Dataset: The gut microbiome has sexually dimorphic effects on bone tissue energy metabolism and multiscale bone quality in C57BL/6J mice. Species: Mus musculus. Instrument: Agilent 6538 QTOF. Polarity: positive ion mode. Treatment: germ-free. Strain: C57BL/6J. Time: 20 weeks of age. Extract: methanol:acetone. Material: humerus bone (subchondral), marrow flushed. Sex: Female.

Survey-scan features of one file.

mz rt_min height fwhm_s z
215.119 0.18 2.6e3 41 -
124.148 0.18 1.3e3 7 -
540.895 0.18 1.3e3 7 -
270.969 0.21 5.8e3 8 -
134.016 0.21 4.0e3 39 -
838.824 0.21 3.3e3 11 -
227.158 0.21 3.0e3 11 -
128.140 0.21 2.5e3 41 -
198.988 0.21 1.3e3 8 -
104.012 0.21 1.3e3 38 -
332.325 0.21 1.1e3 10 -
120.983 0.23 5.4e3 40 -
702.850 0.23 5.4e3 25 -
770.841 0.23 4.2e3 37 -
305.148 0.23 4.0e3 11 -
131.959 0.23 3.5e3 40 -
242.922 0.23 2.2e3 30 -
431.060 0.23 2.0e3 37 -
166.128 0.23 1.9e3 9 -
269.985 0.23 1.7e3 10 -
171.182 0.23 1.5e3 25 -
121.086 0.25 6.2e3 40 -
256.957 0.25 3.8e3 29 -
161.013 0.25 3.2e3 37 -
111.088 0.25 2.7e3 40 -
167.152 0.25 2.7e3 30 -
216.918 0.25 2.7e3 26 -
274.058 0.25 2.3e3 37 -
676.854 0.25 1.7e3 10 -
369.252 0.25 1.6e3 12 -
268.958 0.27 3.5e3 37 -
906.814 0.27 3.0e3 36 -
135.102 0.27 2.9e3 40 -
158.013 0.27 1.8e3 10 -
267.113 0.27 1.6e3 10 -
542.919 0.27 1.3e3 13 -
651.855 0.27 1.3e3 25 -
974.799 0.30 2.1e3 26 -
200.950 0.30 2.1e3 22 -
268.257 0.30 2.1e3 39 -
106.955 0.30 1.9e3 20 -
254.244 0.30 1.8e3 10 -
338.958 0.30 1.3e3 7 -
502.931 0.30 1.2e3 8 -
678.892 0.30 1.1e3 17 -
162.047 0.32 6.0e3 39 -
151.126 0.32 3.3e3 40 -
101.114 0.32 3.0e3 22 -
146.978 0.32 2.6e3 41 -
298.022 0.32 2.3e3 30 -
634.865 0.34 5.7e3 39 -
320.949 0.34 1.4e3 12 -
289.119 0.37 3.0e3 40 -
298.016 0.37 2.7e3 11 -
343.216 0.37 2.2e3 39 -
389.243 0.37 2.2e3 37 -
152.115 0.37 2.1e3 39 -
109.081 0.37 1.5e3 11 -
719.843 0.37 1.5e3 21 -
164.139 0.39 4.3e3 40 -
188.026 0.39 3.3e3 39 -
243.936 0.39 3.1e3 36 -
203.061 0.39 1.8e3 35 -
311.923 0.39 1.4e3 22 -
1042.786 0.39 1.1e3 11 -
130.155 0.41 4.8e3 29 -
255.054 0.41 3.7e3 39 -
139.121 0.41 2.9e3 39 -
252.965 0.41 2.0e3 10 -
269.991 0.41 1.9e3 26 -
176.062 0.43 5.3e3 39 -
176.141 0.43 3.5e3 40 -
366.956 0.43 2.4e3 34 -
289.155 0.43 2.3e3 40 -
213.007 0.43 2.1e3 39 -
123.154 0.43 1.9e3 42 -
437.190 0.43 1.7e3 8 -
164.925 0.43 1.7e3 22 -
158.018 0.43 1.4e3 10 -
149.110 0.43 1.4e3 19 -
226.210 0.43 1.4e3 11 -
702.859 0.46 4.5e3 29 -
107.070 0.46 3.7e3 42 -
104.958 0.46 3.0e3 31 -
106.062 0.46 2.9e3 40 -
312.033 0.46 2.3e3 36 -
291.116 0.48 3.0e3 31 -
288.150 0.48 2.2e3 31 -
369.252 0.48 1.5e3 10 -
269.985 0.50 1.7e3 16 -
296.289 0.50 1.4e3 20 -
107.965 0.52 4.8e3 39 -
542.919 0.52 1.2e3 8 -
507.324 0.52 1.2e3 15 -
291.110 0.55 2.7e3 19 -
192.155 0.55 2.2e3 42 -
331.204 0.55 1.9e3 35 -
146.999 0.55 1.8e3 35 -
373.225 0.55 1.1e3 14 -
319.145 0.57 3.6e3 31 -
